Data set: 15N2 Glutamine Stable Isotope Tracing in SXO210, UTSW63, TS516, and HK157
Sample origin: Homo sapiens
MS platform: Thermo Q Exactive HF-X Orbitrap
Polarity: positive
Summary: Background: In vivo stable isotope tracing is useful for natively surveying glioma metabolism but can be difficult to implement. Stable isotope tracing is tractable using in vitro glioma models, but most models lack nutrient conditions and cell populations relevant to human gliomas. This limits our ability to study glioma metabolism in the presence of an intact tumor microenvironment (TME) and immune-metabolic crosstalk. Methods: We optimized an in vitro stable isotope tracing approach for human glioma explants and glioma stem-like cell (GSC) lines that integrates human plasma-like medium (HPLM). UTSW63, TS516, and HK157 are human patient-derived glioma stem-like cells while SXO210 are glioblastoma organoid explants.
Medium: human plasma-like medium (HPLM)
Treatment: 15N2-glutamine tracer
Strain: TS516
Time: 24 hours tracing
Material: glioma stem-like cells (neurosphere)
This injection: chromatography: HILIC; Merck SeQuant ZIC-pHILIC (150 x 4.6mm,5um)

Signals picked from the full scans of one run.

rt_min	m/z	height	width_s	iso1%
1.34	286.273	2.8e5	25	-
1.34	158.117	2.4e5	6	-
1.34	443.231	2.2e5	38	41
1.34	422.325	2.1e5	6	-
1.34	340.393	1.8e5	23	-
1.34	415.252	1.4e5	11	-
1.34	525.373	1.3e5	26	-
1.34	516.300	1.3e5	17	-
1.34	136.086	1.2e5	6	-
1.34	655.563	1.2e5	22	-
1.34	152.107	9.6e4	11	-
1.34	459.278	9.3e4	10	-
1.34	675.514	8.9e4	24	-
1.34	826.499	8.6e4	11	-
1.34	426.520	8.4e4	21	-
1.34	843.592	8.0e4	8	-
1.34	520.507	7.8e4	22	-
1.34	258.169	5.5e4	8	-
1.36	371.226	3.3e5	11	-
1.36	791.561	2.7e5	38	-
1.36	318.299	1.5e5	28	-
1.36	521.334	1.3e5	14	-
1.36	131.162	1.2e5	38	-
1.36	763.529	1.2e5	26	-
1.36	453.367	1.2e5	10	-
1.36	314.180	1.1e5	7	-
1.36	231.250	1.1e5	23	-
1.36	849.771	1.1e5	14	-
1.36	257.222	1.0e5	16	-
1.36	167.106	7.6e4	17	-
1.36	193.001	6.4e4	8	-
1.36	93.021	6.1e4	9	-
1.38	124.087	2.2e5	13	-
1.38	136.021	1.0e5	13	-
1.38	365.156	9.8e4	9	-
1.38	464.142	5.8e4	13	-
1.40	243.206	1.2e5	18	-
1.40	772.580	9.3e4	8	-
1.40	111.055	8.9e4	219	-
1.42	374.316	1.2e5	25	-
1.42	179.127	1.0e5	8	-
1.42	196.154	8.3e4	8	-
1.42	386.325	8.0e4	22	-
1.42	776.556	7.2e4	26	-
1.44	482.235	2.2e5	37	-
1.44	371.326	1.7e5	33	-
1.44	877.802	9.3e4	14	-
1.44	84.044	9.1e4	24	-
1.44	424.281	6.9e4	6	-
1.44	757.590	6.8e4	11	-
1.46	524.369	3.6e5	30	-
1.46	156.138	2.7e5	7	-
1.46	268.263	1.5e5	32	-
1.46	300.352	1.1e5	24	-
1.46	305.156	1.1e5	8	-
1.46	321.130	8.8e4	13	-
1.46	701.528	8.7e4	14	-
1.46	752.518	6.4e4	15	-
1.46	766.570	6.2e4	11	-
1.46	78.173	6.1e4	13	-
1.46	159.112	5.9e4	9	-
1.46	240.206	4.7e4	7	-
1.48	186.112	3.8e5	7	-
1.48	275.276	2.5e5	37	-
1.48	301.204	1.5e5	15	-
1.48	198.127	1.1e5	22	-
1.48	123.080	9.3e4	8	-
1.48	399.357	7.7e4	7	-
1.48	397.313	7.5e4	22	-
1.50	100.075	2.7e5	13	-
1.50	312.361	1.9e5	42	-
1.50	113.107	1.4e5	20	-
1.50	284.177	1.4e5	11	-
1.50	116.070	1.3e5	8	-
1.52	277.104	1.6e5	9	-
1.52	79.989	1.4e5	41	-
1.52	304.247	1.1e5	26	-
1.52	332.262	1.1e5	17	-
1.52	771.510	9.5e4	15	-
1.53	497.341	2.6e5	47	-
1.53	261.130	1.9e5	9	-
1.53	117.102	1.2e5	38	-
1.53	824.554	8.9e4	14	-
1.53	301.292	7.9e4	39	-
1.53	480.343	7.6e4	39	-
1.53	778.572	5.2e4	9	-
1.55	114.114	1.8e5	10	-
1.55	114.085	8.4e4	7	-
1.55	317.242	7.8e4	11	-
1.55	96.080	7.6e4	6	-
1.55	483.237	5.4e4	13	-
1.57	254.211	3.0e5	13	-
1.57	133.085	1.5e5	16	-
1.57	157.083	1.2e5	9	-
1.57	725.554	1.2e5	38	-
1.59	494.322	2.5e5	30	-
1.59	396.310	2.5e5	29	-
1.59	272.221	2.2e5	16	-
1.59	301.284	1.6e5	30	-
1.59	304.200	1.4e5	28	-
